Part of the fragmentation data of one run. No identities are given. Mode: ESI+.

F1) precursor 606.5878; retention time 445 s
215.143=155|223.051=336|224.058=199|233.190=229|271.206=223|272.208=375|279.115=1000|280.118=692|335.175=517|336.178=743|343.084=172|550.261=267|571.472=228|589.483=179

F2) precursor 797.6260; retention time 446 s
184.073=134|367.320=43|368.323=43|655.564=86|656.568=1000

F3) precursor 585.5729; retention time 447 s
285.243=433|286.246=404|311.258=398|312.262=428|313.274=451|314.277=480|339.289=387|340.293=508|549.488=49|550.490=1000|568.501=130

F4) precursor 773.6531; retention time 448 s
184.073=142|631.564=130|632.566=1000

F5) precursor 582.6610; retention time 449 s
309.242=160|311.257=164|313.273=1000|339.293=60|547.470=497|565.482=44

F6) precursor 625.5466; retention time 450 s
59.063=250|237.219=55|238.227=53|325.236=131|326.243=123|326.283=41|353.269=764|354.271=1000|381.299=89|382.302=155|547.474=69|548.473=579|590.512=231|608.507=80

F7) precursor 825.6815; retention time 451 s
184.073=246|642.553=18|682.583=36|683.586=38|684.593=173|766.542=37|807.670=15|825.675=1000

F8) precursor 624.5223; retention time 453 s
237.223=39|299.260=34|300.262=37|301.266=28|325.237=29|327.255=43|340.291=30|353.269=688|381.298=106|547.475=171|589.512=151|607.502=30|624.523=1000

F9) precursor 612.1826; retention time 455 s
311.258=257|312.262=375|313.266=216|314.278=57|339.289=356|340.294=577|341.296=316|576.507=388|577.510=1000|594.514=41|595.521=110|612.175=51

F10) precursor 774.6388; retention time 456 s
184.074=184|631.568=23|632.570=37|633.575=225|774.630=1000

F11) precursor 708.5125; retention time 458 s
439.200=31|495.266=159|551.328=187|607.391=280|663.455=630|708.510=1000

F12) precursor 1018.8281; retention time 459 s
356.356=59|627.485=41|722.568=1000|723.058=126|836.687=41|1018.825=653

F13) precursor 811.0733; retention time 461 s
184.074=542|510.385=116|626.585=115|627.591=457|627.623=119|630.619=347|648.633=498|649.633=147|669.601=119|670.581=170|750.581=94|751.582=1000|752.549=95|752.586=169

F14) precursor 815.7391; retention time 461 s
125.000=42|184.073=1000|185.076=447|186.078=182|797.677=133|813.085=64

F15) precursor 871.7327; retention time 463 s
184.073=135|813.682=1000

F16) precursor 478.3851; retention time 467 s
88.113=1000|396.421=55

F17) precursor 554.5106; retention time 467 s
207.209=49|264.260=83|265.273=84|273.257=201|291.267=306|335.294=1000|397.331=208|537.485=504|554.517=973

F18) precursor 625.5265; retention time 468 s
325.274=283|326.277=294|328.292=41|339.290=314|340.294=379|590.523=1000|608.532=123

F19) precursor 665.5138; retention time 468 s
59.063=10|440.203=16|441.209=16|495.262=10|496.268=66|497.272=78|552.326=49|553.336=78|608.394=27|609.399=115|630.547=29|647.614=11|648.559=14|665.506=1000

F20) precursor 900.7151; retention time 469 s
184.074=81|842.664=1000|900.718=365

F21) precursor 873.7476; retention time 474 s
184.073=156|688.634=68|815.695=1000

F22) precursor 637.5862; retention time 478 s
271.243=71|272.246=68|289.253=132|290.256=130|313.274=777|314.278=705|339.285=97|340.292=108|341.305=48|342.308=49|363.288=119|364.293=179|602.523=1000|620.534=300

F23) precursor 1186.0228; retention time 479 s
591.497=268|617.503=1000|1186.020=349

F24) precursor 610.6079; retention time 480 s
311.257=336|313.272=171|337.273=70|339.289=583|341.309=161|575.503=1000|593.513=83

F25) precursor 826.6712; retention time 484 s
184.073=104|646.636=11|685.614=268|767.607=29|808.694=31|826.667=1000

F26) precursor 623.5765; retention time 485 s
339.290=170|340.293=347|341.297=211|605.542=1000

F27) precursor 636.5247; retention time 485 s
271.242=90|289.255=145|313.275=1000|337.274=82|339.290=184|363.292=185|367.327=56|601.520=611|618.615=64|619.533=187

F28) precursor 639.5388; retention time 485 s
265.253=62|266.256=51|313.274=112|314.278=103|339.288=651|340.292=642|365.306=66|366.309=86|603.535=149|604.537=1000|606.151=65|606.518=160|622.547=169

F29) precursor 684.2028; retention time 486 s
147.064=12|207.031=26|221.083=48|266.999=23|281.052=30|295.104=13|341.019=171|355.070=103|400.985=26|429.089=278|684.206=1000

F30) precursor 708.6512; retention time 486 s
88.076=23|88.082=17|88.113=394|607.373=17|607.393=21|648.503=26|663.459=43|691.474=17|708.651=1000

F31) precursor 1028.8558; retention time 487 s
149.023=108|167.035=41|279.162=49|339.291=190|391.285=710|603.535=1000|621.552=72|638.572=601|1028.841=186

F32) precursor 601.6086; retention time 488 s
313.274=215|314.276=284|327.288=234|328.292=279|342.309=44|566.521=1000|584.536=56

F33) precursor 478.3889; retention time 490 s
88.113=1000|167.991=44|418.838=41|427.325=56|427.818=104|443.263=106|478.386=799

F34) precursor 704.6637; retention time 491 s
59.063=73|184.068=41|184.080=27|262.259=12|313.268=12|380.270=8|381.298=34|405.313=8|585.312=9|628.589=11|628.619=31|687.573=11|702.413=18|704.661=1000

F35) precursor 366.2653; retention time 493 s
88.113=1000|366.266=231

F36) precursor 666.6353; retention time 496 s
314.278=58|339.290=63|340.294=109|341.297=76|366.310=68|367.309=75|630.554=49|631.558=1000|649.569=167

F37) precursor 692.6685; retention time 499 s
300.279=61|317.284=58|318.287=102|339.290=389|340.294=583|341.296=325|366.309=60|367.315=54|391.321=178|392.325=356|393.329=337|414.270=70|657.573=1000|675.584=985

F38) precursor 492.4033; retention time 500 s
102.129=1000|363.170=58|399.061=61|410.436=154|411.086=46|457.286=81|475.169=50|475.297=66|492.403=877

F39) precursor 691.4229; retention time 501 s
299.274=53|300.277=53|317.285=90|318.288=87|339.290=448|340.294=419|365.306=43|366.309=47|391.322=274|392.326=347|413.267=43|656.570=1000|674.581=559

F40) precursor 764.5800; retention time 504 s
102.129=71|184.070=24|421.345=35|465.353=18|465.367=29|491.366=27|577.538=22|579.533=112|623.516=22|663.478=33|670.527=31|729.618=21|747.630=154|764.589=1000

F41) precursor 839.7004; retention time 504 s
184.074=22|264.267=18|265.272=8|292.299=9|480.374=11|641.634=14|654.539=9|656.635=56|658.644=15|659.653=57|698.640=13|780.627=123|821.703=147|839.693=1000

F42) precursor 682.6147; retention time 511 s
59.063=87|381.301=399|382.303=878|383.304=671|409.334=161|410.337=388|411.339=327|497.273=83|553.329=77|576.504=91|577.511=438|605.544=498|609.398=257|665.458=1000

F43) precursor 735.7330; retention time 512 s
59.062=19|88.113=182|184.072=105|264.269=33|612.602=25|630.606=56|630.628=72|634.539=23|648.615=24|648.641=36|700.598=22|702.495=19|721.582=24|735.731=1000

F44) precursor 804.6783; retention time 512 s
184.074=90|369.353=27|413.264=167|414.272=162|505.388=87|521.459=32|531.402=34|535.432=46|547.471=43|573.480=32|722.581=98|744.518=49|787.653=39|804.676=1000

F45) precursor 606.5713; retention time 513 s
237.240=44|266.283=713|284.294=122|340.357=248|588.607=1000

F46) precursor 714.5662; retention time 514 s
287.235=9|369.353=14|379.300=22|397.323=10|415.283=85|415.326=9|417.293=17|443.317=154|575.505=157|655.596=9|679.605=10|697.529=10|697.564=24|714.562=1000

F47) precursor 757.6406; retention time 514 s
59.064=327|184.075=157|281.051=938|341.029=231|355.067=272|429.086=506|496.448=220|503.111=863|523.476=554|524.473=1000|656.639=253|672.561=812|672.649=361|740.607=159

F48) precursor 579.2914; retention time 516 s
301.141=1000|579.297=165

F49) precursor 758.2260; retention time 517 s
147.063=15|184.072=57|207.032=13|221.085=31|281.052=142|295.105=10|326.964=17|341.016=73|355.070=49|415.036=47|429.089=76|503.110=116|673.641=12|758.220=1000

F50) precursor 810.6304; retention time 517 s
184.073=528|363.288=330|448.352=293|493.424=293|519.441=135|521.457=1000|547.474=378|549.486=361|575.502=240|627.528=149|669.616=159|751.524=279|775.678=476|793.695=376

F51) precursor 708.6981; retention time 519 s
59.063=107|382.304=16|383.306=17|408.317=18|409.327=46|410.333=50|411.342=33|603.524=44|607.387=16|645.639=14|650.645=26|663.451=22|691.478=16|708.696=1000

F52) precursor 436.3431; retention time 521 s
88.111=51|149.024=603|167.032=112|217.057=45|279.155=188|295.160=31|329.241=33|354.368=57|377.132=208|391.285=732|395.100=96|419.317=37|419.359=149|436.342=1000

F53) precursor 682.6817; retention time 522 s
59.063=75|340.292=85|382.341=89|383.325=124|423.359=76|497.272=96|552.336=61|553.337=123|609.397=270|619.615=64|647.589=602|665.459=1000|665.588=593|682.681=656

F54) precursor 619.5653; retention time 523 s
238.255=89|250.254=977|251.254=710|252.268=185|253.274=88|264.267=469|265.268=396|268.261=146|269.268=110|282.279=93|369.386=85|589.626=94|601.609=1000|617.585=83

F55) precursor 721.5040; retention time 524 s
59.062=32|339.290=13|340.297=12|341.297=22|369.332=9|420.364=13|421.355=21|580.549=11|606.543=10|676.661=11|685.625=9|686.604=124|704.616=100|721.507=1000

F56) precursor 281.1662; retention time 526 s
149.023=552|150.027=842|151.028=1000|206.091=87|207.092=173|281.164=198

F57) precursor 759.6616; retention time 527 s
59.062=119|184.072=171|185.071=22|281.055=32|342.021=21|409.322=26|507.459=27|618.626=40|647.526=12|658.655=21|723.551=39|742.612=26|742.641=13|759.651=1000

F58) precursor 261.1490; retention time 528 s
98.977=1000|99.981=180|139.998=85|158.990=227|159.047=182|159.998=182|160.036=182|201.029=102|201.062=51

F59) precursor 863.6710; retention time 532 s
545.455=25|546.459=36|547.472=33|548.475=58|573.488=48|574.491=105|575.503=43|576.505=104|602.523=20|609.443=9|810.703=21|828.715=211|846.725=52|863.677=1000

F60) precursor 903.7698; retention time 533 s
59.063=20|574.509=7|601.520=8|603.536=75|604.536=161|868.707=8|868.753=7|886.743=8|903.781=1000

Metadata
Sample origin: Homo sapiens
Strain: HuH-7_Lok
Medium: delipidated serum DMEM
Dose: 200 µM oleate for 24 h
Treatment: BSA-oleate
Material: HuH-7_Lok liver cell line cells
Genotype: vector control
Data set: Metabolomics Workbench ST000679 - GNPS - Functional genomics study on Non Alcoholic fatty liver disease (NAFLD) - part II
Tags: Metabolomics Workbench, ST000679, MS analysis
MassIVE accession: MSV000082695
